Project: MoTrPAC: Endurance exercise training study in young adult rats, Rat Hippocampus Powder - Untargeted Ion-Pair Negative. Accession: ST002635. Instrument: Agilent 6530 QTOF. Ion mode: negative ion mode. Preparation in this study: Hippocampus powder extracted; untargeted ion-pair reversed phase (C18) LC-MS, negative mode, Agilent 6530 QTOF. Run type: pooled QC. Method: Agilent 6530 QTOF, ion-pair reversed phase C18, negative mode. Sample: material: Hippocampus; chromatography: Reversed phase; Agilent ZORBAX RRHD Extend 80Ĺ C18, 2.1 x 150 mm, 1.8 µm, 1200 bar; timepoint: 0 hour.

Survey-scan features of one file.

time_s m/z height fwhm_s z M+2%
863 1048.020 1.8e3 25 - -
863 1161.015 1.8e3 15 - -
863 1120.027 1.7e3 16 - -
863 1077.010 1.7e3 30 - -
863 1072.017 1.7e3 6 - -
863 1064.025 1.7e3 30 - -
863 1080.020 1.7e3 25 - -
863 988.018 1.5e3 20 - -
863 1103.014 1.5e3 18 - -
863 605.040 1.5e3 6 - -
863 968.003 1.3e3 8 - -
863 948.009 1.3e3 17 - -
863 942.004 1.2e3 13 - -
863 560.268 1.2e3 19 - -
863 950.017 1.2e3 14 - -
863 755.226 1.1e3 4 - -
863 902.991 1.0e3 12 - -
864 1159.022 1.9e3 23 - -
864 1096.036 1.9e3 15 - -
864 1110.027 1.9e3 38 - -
864 1184.030 1.9e3 26 - -
864 750.387 1.9e3 6 - -
864 1060.020 1.8e3 18 - -
864 1078.028 1.8e3 17 - -
864 1100.019 1.7e3 11 - -
864 1197.020 1.7e3 18 - -
864 1050.020 1.5e3 20 - -
864 972.002 1.3e3 9 1 -
864 1054.998 1.3e3 9 - -
864 938.005 1.1e3 23 - -
864 553.076 1.1e3 11 - -
864 934.019 1.1e3 16 - -
865 1040.020 3.2e3 29 - -
865 383.125 2.3e3 9 - -
865 1116.026 2.2e3 22 - -
865 1136.027 2.0e3 35 - -
865 1186.029 2.0e3 12 - -
865 1180.033 1.8e3 33 - -
865 1144.032 1.8e3 22 - -
865 976.015 1.7e3 24 - -
